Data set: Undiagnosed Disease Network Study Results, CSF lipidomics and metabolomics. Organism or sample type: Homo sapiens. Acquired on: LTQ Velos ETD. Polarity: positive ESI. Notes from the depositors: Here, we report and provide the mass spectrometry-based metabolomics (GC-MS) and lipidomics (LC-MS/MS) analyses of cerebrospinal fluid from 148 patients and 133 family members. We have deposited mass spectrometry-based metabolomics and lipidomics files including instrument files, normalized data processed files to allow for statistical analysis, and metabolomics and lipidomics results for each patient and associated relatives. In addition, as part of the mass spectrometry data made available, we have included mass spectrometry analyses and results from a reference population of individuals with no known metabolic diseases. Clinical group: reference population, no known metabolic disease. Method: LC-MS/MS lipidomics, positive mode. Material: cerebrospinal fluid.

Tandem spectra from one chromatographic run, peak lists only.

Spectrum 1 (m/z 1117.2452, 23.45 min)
773.5890 227
895.4485 165
1032.7908 135
1075.0981 475
1076.0046 176
1076.9357 196
1089.9442 999
1090.6852 276
1099.7416 261
1101.2817 195

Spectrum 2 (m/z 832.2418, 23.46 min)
149.0453 278
221.0850 475
225.0436 154
281.0521 480
285.0107 182
299.0625 308
341.0188 247
355.0710 999
359.0298 174
415.0382 241

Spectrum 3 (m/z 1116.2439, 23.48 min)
168.7918 765
249.8809 723
322.9389 934
344.1155 722
394.9139 787
399.1906 721
628.5872 719
704.3644 813
917.2410 999
950.2281 763

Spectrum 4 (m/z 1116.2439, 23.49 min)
771.6309 405
787.6415 171
893.9766 281
954.0681 244
1028.1989 999
1067.8669 166
1075.0581 209
1076.0769 277
1077.9854 191
1080.9374 240

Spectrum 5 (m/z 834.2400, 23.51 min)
149.0452 417
221.0850 678
225.0434 219
281.0522 610
285.0105 217
299.0624 385
341.0184 248
355.0708 999
356.0716 487
357.0683 671

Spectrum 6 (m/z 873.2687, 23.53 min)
265.0156 412
309.3397 783
710.7473 573
788.2407 866
796.7377 813
813.6054 856
814.8854 514
835.6339 485
855.7207 774
856.5327 999

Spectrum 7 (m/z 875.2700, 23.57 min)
309.2549 380
712.8217 669
745.4614 316
798.7406 674
814.9120 402
815.7941 518
816.6226 999
819.6790 501
825.5921 474
856.9567 606

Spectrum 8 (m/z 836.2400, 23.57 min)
149.0454 519
221.0849 574
281.0528 449
283.0488 456
343.0166 337
355.0710 601
356.0719 414
357.0687 999
358.0688 385
359.0677 318

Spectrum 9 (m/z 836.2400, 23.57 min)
281.1000 191
283.0513 166
355.0720 550
356.0843 431
357.0922 999
358.0798 398
359.1743 268
505.1666 232
776.6483 136
819.1367 216

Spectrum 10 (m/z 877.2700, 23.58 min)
184.0998 999
237.0727 108
251.1396 81
281.1077 108
526.4749 113
714.8808 245
715.7397 143
817.5999 357
858.6602 248
859.5272 440

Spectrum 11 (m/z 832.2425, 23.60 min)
149.0454 316
221.0851 465
225.0438 137
281.0521 508
285.0107 199
299.0625 307
341.0187 270
355.0710 999
359.0298 178
415.0384 224

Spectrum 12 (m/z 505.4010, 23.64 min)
253.0711 106
407.3768 441
420.2608 131
445.2659 290
459.2921 109
469.2464 107
487.2719 653
488.2919 615
496.2499 136
497.0972 999

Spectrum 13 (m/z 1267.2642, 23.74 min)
851.9603 283
983.5941 307
1161.6484 285
1183.8165 246
1200.1398 270
1201.3020 245
1217.3888 999
1232.3275 604
1233.2291 715
1250.2244 390

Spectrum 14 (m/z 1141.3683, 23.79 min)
731.5297 355
885.9225 360
1054.2166 784
1060.7036 367
1084.2441 634
1085.6835 389
1086.8077 588
1103.8177 406
1124.2050 999
1125.1243 485

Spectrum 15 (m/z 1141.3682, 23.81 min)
856.2462 436
991.6062 437
1013.5606 409
1040.4873 469
1052.8143 692
1056.6995 435
1081.6255 487
1086.1277 512
1089.8904 510
1123.8593 999

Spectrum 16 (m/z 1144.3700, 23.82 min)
754.5463 246
901.6191 282
1043.8593 310
1056.1685 313
1059.7325 309
1083.9178 562
1086.0505 265
1099.9829 265
1125.9552 999
1126.7827 283

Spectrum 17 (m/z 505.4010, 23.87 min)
152.8695 928
309.1989 868
310.0009 944
380.8564 980
383.9977 950
384.6746 999

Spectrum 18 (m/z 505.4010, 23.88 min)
253.0218 99
420.8436 94
445.2044 184
446.1925 96
447.2725 151
461.2365 65
487.3504 521
488.3860 401
491.8260 93
497.0436 999

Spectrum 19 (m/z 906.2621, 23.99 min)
149.0454 433
221.0851 718
225.0437 368
281.0522 533
285.0108 250
299.0627 322
341.0190 850
355.0711 999
359.0298 549
429.0901 330

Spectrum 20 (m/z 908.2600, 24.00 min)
149.0453 674
221.0850 999
225.0438 505
281.0521 622
341.0187 853
343.0167 456
355.0710 986
356.0718 451
357.0687 539
359.0298 541

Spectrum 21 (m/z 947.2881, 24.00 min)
529.3810 666
530.5172 613
615.0889 527
844.7494 542
869.5115 495
913.6129 999
925.6513 653
928.1575 990
928.8217 564
930.6863 671

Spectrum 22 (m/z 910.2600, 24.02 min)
149.0455 768
221.0851 891
225.0437 443
281.0523 542
341.0184 621
343.0167 772
355.0718 602
356.0716 538
357.0685 999
361.0273 578

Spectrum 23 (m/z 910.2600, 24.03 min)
343.0320 252
355.1066 270
356.0258 245
357.0621 494
429.0972 357
430.0602 440
431.0654 999
432.0709 496
433.0400 407
892.9916 220

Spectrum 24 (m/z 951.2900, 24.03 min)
431.1060 999
559.4725 607
610.3760 426
680.5370 412
729.2369 703
866.7409 615
891.0590 441
911.8174 532
923.8761 445
935.4167 737

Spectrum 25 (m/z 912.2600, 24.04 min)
356.1000 276
357.0832 578
358.0775 351
359.0720 316
429.1193 254
430.1846 421
431.0941 999
432.0800 937
433.0878 863
434.0853 333

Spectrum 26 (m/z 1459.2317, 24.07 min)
1249.1066 210
1323.0544 314
1336.4161 284
1337.2238 999
1353.0385 322
1410.3264 131
1411.1361 311
1425.0261 202
1427.0933 121
1442.9813 115

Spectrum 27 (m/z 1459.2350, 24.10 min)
1234.1276 103
1248.1682 159
1321.1445 92
1322.1694 414
1336.1224 999
1351.2349 79
1352.2124 316
1410.1266 578
1424.2606 84
1426.2174 135

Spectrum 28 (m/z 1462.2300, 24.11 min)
1251.1897 201
1324.3020 151
1325.1216 419
1338.4531 295
1339.1959 999
1354.4062 140
1355.1521 368
1413.1403 706
1427.2186 143
1429.2520 185

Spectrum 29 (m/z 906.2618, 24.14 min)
149.0453 387
221.0848 727
225.0434 320
281.0520 588
285.0101 243
299.0623 316
341.0186 894
355.0706 999
359.0294 564
429.0899 309

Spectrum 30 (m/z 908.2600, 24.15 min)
149.0452 779
221.0850 999
225.0435 467
281.0519 597
341.0186 963
343.0165 469
355.0709 990
356.0714 452
357.0688 549
359.0294 539

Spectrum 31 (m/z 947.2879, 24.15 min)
730.4203 430
803.7548 710
827.9476 411
869.6000 999
907.7648 452
911.6680 680
912.7811 532
916.5333 580
925.7842 746
936.8999 371

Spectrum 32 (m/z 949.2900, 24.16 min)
637.3261 188
663.3782 100
735.5389 111
821.7956 104
885.6945 159
890.8610 179
913.1361 147
930.8100 102
931.7219 999
932.7865 284

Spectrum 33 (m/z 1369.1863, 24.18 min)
1249.1956 108
1337.0693 999
1337.7749 43
1352.6525 57
1353.2916 104

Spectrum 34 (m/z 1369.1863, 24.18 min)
1247.9706 153
1335.4872 206
1336.1824 999
1352.0780 163

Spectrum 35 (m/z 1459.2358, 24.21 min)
1250.1440 296
1323.3363 276
1324.0596 529
1337.5323 760
1338.1743 999
1354.0764 459
1411.3219 225
1412.1986 884
1426.1160 310
1427.9514 375

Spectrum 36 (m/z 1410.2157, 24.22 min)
1114.8762 200
1234.7050 343
1248.6122 216
1249.2844 161
1307.2845 199
1323.1282 999
1329.9708 320
1353.1058 162
1381.5331 159
1395.3644 235

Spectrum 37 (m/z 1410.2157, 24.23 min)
1109.1836 271
1119.8806 120
1306.7230 213
1320.9597 340
1322.1733 999
1325.1490 166
1347.3723 223
1351.3649 211
1360.7996 129
1392.3044 267

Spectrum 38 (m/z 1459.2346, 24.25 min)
1235.0546 123
1249.1346 275
1323.1049 460
1336.4493 338
1337.1945 999
1352.4458 127
1353.1445 283
1411.0822 574
1425.2266 299
1427.1484 135

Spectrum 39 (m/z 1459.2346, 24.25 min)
1234.0331 116
1248.0917 169
1322.1086 345
1335.0931 140
1336.0836 999
1351.9259 259
1409.9532 442
1423.9731 216
1426.0641 113
1442.1832 98

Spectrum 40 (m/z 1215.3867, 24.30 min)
458.3615 456
876.1548 496
876.8333 461
1040.2114 802
1054.5380 400
1080.4736 514
1128.3156 999
1155.7949 484
1176.3083 487
1198.9829 723

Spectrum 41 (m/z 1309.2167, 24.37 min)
1188.3788 53
1189.2002 169
1277.1428 999
1293.1410 220

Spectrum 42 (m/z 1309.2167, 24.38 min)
1099.9614 35
1114.0216 34
1187.1654 37
1188.0193 203
1274.8292 37
1276.0934 999
1291.9642 224

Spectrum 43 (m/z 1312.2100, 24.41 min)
1190.1859 46
1191.1510 254
1279.0760 999
1295.1466 384

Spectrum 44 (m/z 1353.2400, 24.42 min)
1066.2383 578
1132.1609 827
1136.1019 999
1249.1206 891
1265.1868 461
1295.3989 473
1296.6134 731
1301.3800 551
1302.7321 698
1307.2229 487

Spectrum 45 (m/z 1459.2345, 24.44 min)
1249.1256 168
1323.0713 330
1336.3549 276
1337.1373 999
1353.0874 456
1411.1006 422
1424.5193 123
1425.1746 398
1427.1499 133
1442.9532 192

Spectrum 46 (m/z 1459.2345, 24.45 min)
1234.0682 137
1248.1420 180
1322.0583 371
1335.5692 383
1336.2118 999
1351.6251 267
1352.2615 356
1410.0483 383
1424.0482 420
1442.0861 158

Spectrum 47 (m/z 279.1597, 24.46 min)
149.0238 999

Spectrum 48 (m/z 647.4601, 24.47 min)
147.1175 9
189.1647 9
347.1787 44
385.2308 15
403.2411 13
441.2935 126
442.2969 28
591.3992 33
592.4024 11
647.4612 999

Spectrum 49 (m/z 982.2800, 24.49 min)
149.0454 864
221.0852 979
225.0437 546
281.0523 999
282.0526 380
299.0627 597
341.0190 789
342.0197 371
355.0712 695
359.0299 497

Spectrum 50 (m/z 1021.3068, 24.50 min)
310.3719 350
578.6705 999
613.7634 486
863.2717 409
935.7252 427
936.6828 500
948.4929 359
961.0637 386
961.8625 531
1003.0483 467

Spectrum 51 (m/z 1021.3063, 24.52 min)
429.0086 221
523.1324 999
664.8830 810
723.4699 381
727.3077 410
852.9663 816
905.5934 593

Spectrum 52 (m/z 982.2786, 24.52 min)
149.0453 999
221.0851 916
225.0437 520
281.0521 863
282.0529 429
283.0493 585
299.0626 483
341.0189 577
343.0168 572
357.0685 597

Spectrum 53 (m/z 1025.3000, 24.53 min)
429.2418 343
505.1440 834
603.6290 378
926.0344 224
937.0779 313
938.0516 517
952.8477 240
965.4637 572
1004.9658 999
1008.5909 272

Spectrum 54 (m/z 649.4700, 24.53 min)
147.1175 25
347.1786 73
348.1818 83
386.2339 30
441.2935 101
442.2969 248
443.2999 71
592.4022 79
593.4056 33
649.4677 999

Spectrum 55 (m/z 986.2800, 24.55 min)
281.0620 411
283.0223 616
357.0798 459
430.1001 474
431.0818 999
432.0774 697
433.0754 543
505.1119 723
506.0842 739
507.0980 630

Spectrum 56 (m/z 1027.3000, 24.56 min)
281.0385 493
341.1928 517
355.1899 999
356.1277 503
429.2396 965
430.0969 647
938.9254 510
942.8466 962
967.8391 584
997.8738 805

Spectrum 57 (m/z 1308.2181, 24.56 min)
1100.1215 120
1113.9730 55
1187.1061 132
1188.1118 508
1202.2528 54
1260.2690 36
1275.0045 61
1276.1349 999
1291.5323 156
1292.2734 679

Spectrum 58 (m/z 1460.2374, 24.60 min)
1250.1205 168
1264.1046 138
1324.2217 204
1337.0792 291
1338.1006 999
1354.1013 296
1412.1337 213
1426.0338 584
1428.0551 123
1444.0907 130

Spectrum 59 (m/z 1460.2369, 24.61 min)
1249.1003 203
1263.1479 159
1323.0396 226
1336.5175 468
1337.1283 999
1352.4507 150
1353.1536 248
1410.9725 316
1425.1033 544
1443.2396 143

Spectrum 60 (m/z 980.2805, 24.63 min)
149.0453 629
221.0850 863
225.0436 450
281.0521 999
285.0107 253
299.0625 559
341.0189 881
355.0710 770
359.0298 586
415.0381 394

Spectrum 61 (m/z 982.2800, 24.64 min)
149.0453 822
221.0850 863
225.0436 490
281.0522 999
299.0626 686
341.0189 746
355.0711 682
356.0715 322
357.0692 310
359.0303 469

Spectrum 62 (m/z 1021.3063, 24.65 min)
695.3481 338
712.7259 683
846.9056 489
872.6918 331
902.7736 548
931.9363 560
941.5239 768
960.8012 764
1002.5748 446
1003.5152 999

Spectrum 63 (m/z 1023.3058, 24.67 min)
222.9579 446
881.7214 568
936.9075 999
963.6204 466
964.5237 706
965.8036 836
977.6307 438
980.6321 920
985.7205 543
996.1855 557

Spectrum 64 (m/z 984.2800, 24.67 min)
149.0455 999
221.0852 975
225.0438 553
281.0519 796
283.0488 503
299.0624 660
341.0186 555
343.0167 644
355.0704 506
357.0691 630

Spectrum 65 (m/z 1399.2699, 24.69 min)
1101.0760 86
1175.1619 70
1189.1608 173
1263.0912 167
1276.3271 259
1277.1854 999
1292.3763 138
1293.2572 387
1351.0551 185
1365.2321 139

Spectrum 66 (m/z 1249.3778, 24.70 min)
119.1392 50
143.9002 48
149.0462 86
207.0708 64
223.0644 103
237.0800 999
238.0792 237
239.0739 110
455.4754 55
458.5056 51

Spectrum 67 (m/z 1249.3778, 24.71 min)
979.3741 37
1128.6698 32
1129.3545 48
1199.7102 34
1200.6572 255
1201.3932 999
1217.2367 201
1233.2006 64

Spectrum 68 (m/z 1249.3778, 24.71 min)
149.0453 82
223.0652 116
237.0799 999
238.0795 150
281.0537 47
376.8505 38
472.5400 37
772.4208 43
863.9345 41
882.4011 38

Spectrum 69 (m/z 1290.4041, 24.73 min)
1104.0321 391
1127.9487 725
1137.0519 342
1190.3079 397
1231.8118 414
1254.7275 298
1261.0587 465
1261.8334 457
1273.7527 387
1275.5220 999

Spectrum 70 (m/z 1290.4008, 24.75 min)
687.6322 548
790.7305 492
1205.5609 552
1230.9047 532
1241.0566 965
1243.2836 550
1251.1805 618
1254.6373 627
1272.1770 999
1273.3719 643

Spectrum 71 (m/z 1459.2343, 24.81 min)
1249.2375 157
1263.1696 112
1336.2992 228
1337.2944 999
1351.1586 71
1353.0791 940
1411.3358 78
1424.7444 67
1425.3975 181
1443.2426 126

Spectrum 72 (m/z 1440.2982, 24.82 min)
737.6659 289
786.1711 240
1159.9543 262
1345.1145 334
1353.0266 850
1356.5404 385
1387.1370 276
1405.5317 292
1422.8656 999
1424.0457 480

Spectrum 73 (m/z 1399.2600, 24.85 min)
1187.4374 37
1188.1351 154
1262.2834 59
1276.0088 999
1291.0472 59
1292.0824 404
1350.2509 102
1363.7202 93
1364.3273 110
1366.2191 43

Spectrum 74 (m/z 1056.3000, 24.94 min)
281.0447 434
355.0610 999
356.0496 513
357.0659 437
429.0435 426
430.1131 257
431.0566 248
503.0933 317
505.0877 339
1039.1718 332

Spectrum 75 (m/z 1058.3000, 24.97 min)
281.1052 402
283.1174 409
355.0597 999
356.0978 653
357.0258 996
358.0472 369
429.0777 386
431.0812 529
505.1539 440
1041.2637 444

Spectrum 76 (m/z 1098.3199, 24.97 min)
915.8523 624
939.7064 268
1008.6979 643
1039.8627 974
1061.9480 564
1075.4601 961
1076.3312 211
1079.2245 961
1079.8754 999
1080.8136 240

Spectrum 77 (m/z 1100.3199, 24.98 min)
627.6389 213
732.5308 575
916.9109 414
925.9736 469
1019.1573 329
1040.8611 591
1041.8903 535
1058.8795 275
1075.0496 270
1082.8090 999

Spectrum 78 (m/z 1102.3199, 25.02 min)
207.2247 612
209.2582 568
281.0489 807
376.2982 671
458.9636 595
551.8947 566
638.5883 561
964.9875 745
1045.6880 999
1082.2034 644

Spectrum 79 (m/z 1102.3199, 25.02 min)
281.0677 496
355.1202 324
415.1834 294
429.2195 245
880.0350 310
1014.1506 250
1042.6995 475
1045.7289 999
1046.8220 615
1053.3617 263

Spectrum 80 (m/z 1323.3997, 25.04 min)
163.0609 51
207.0690 52
223.0643 110
225.0409 31
237.0800 999
238.0805 164
239.0761 50
281.0537 33
311.0968 47

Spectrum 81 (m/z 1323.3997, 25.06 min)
163.0612 43
207.0692 52
221.0852 36
223.0646 135
237.0799 999
238.0801 198
311.0986 51

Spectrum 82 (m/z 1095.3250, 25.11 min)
451.4269 252
895.8712 999
993.8102 358
1051.6375 434
1075.3727 213
1078.0562 910

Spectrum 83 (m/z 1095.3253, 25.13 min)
323.3775 78
495.8024 88
838.8649 148
1010.8535 186
1035.9208 264
1037.8115 93
1075.1788 727
1075.8706 727
1077.5546 999
1088.9835 355

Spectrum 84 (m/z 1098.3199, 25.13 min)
237.0722 217
501.4391 339
929.6752 230
1038.9478 906
1054.3287 320
1055.6294 435
1074.8970 999
1075.9890 364
1079.5852 696
1081.7126 421

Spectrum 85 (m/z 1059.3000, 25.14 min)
283.0849 474
355.0275 593
355.9966 549
357.1151 999
358.0618 473
430.0961 278
431.0722 476
505.1104 484
506.1053 410
1042.3488 534

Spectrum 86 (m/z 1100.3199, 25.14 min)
415.2335 193
732.5491 805
743.6523 274
917.9635 194
1015.4331 301
1041.9158 219
1068.5480 206
1075.2625 193
1082.1078 999
1082.9116 276

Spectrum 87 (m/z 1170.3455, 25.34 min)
520.3761 423
679.2128 869
1073.6876 442
1086.5780 746
1124.8569 502
1143.7482 999
1148.8722 636
1154.1295 317
1154.7358 953
1165.7001 405

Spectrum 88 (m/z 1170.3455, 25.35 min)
400.3415 362
519.4392 464
520.4595 237
915.7146 575
1024.5929 226
1112.0438 508
1114.8091 325
1116.4988 273
1132.7261 999
1137.1318 301

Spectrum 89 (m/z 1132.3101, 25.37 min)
280.9837 343
355.0975 739
356.0931 621
357.0491 751
429.0742 730
430.1086 622
431.0819 999
432.1132 444
505.1793 297
1115.3265 446

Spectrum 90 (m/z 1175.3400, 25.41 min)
268.1817 383
281.1938 999
299.0940 630
341.2232 362
416.0714 318
489.2806 356
755.5450 322
929.3676 367
1122.9357 401
1163.5138 298

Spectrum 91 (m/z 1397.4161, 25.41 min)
163.0599 47
207.0704 53
221.0839 47
223.0650 115
237.0800 999
238.0811 159
239.0755 84
651.6179 50
655.7275 46
842.8983 45

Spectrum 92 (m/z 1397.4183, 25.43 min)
145.8389 41
163.0604 42
207.0698 71
223.0643 107
237.0800 999
238.0809 181
281.0464 42
411.8386 36
679.7569 38
839.8457 44

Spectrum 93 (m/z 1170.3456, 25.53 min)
960.2988 130
1057.9027 72
1084.4410 148
1113.8416 999
1115.0059 318
1116.3790 120
1117.8536 93
1128.7666 61
1153.1515 205
1168.5320 71

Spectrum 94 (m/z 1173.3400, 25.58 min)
853.3546 358
920.7786 345
1088.5590 451
1095.9446 307
1113.9917 366
1115.0472 391
1116.9219 999
1132.9729 329
1153.8866 421
1155.1477 491

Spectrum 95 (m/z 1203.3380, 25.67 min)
149.0453 754
221.0849 999
225.0435 586
239.0956 257
281.0520 824
285.0103 370
299.0625 459
341.0191 636
355.0713 543
359.0291 353

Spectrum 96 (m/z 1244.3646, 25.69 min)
285.3035 614
428.8630 326
728.8734 444
1095.4116 456
1187.8267 541
1212.9388 337
1223.6791 691
1227.1190 362
1228.1505 757
1236.8470 999

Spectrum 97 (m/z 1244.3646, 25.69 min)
927.5966 164
936.0501 193
1077.0273 297
1112.5375 237
1158.7773 368
1185.9845 660
1189.7733 166
1207.3737 265
1226.5321 999
1227.2622 159

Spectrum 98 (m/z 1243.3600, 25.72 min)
1187.0372 306
1188.2467 745
1201.8615 311
1202.7369 795
1210.4918 755
1214.5176 595
1225.1108 690
1226.1604 999
1232.4318 512
1241.1259 995

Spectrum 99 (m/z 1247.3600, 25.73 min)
788.8988 417
896.8593 460
1187.6676 604
1192.7881 249
1194.8130 999
1207.9767 433
1222.7458 166
1228.9805 483

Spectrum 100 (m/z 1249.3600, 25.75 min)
280.9728 498
749.2771 672
953.1430 340
1063.1010 598
1121.9331 829
1151.0347 599
1191.4977 580
1221.6353 421
1231.4608 676
1234.7029 999
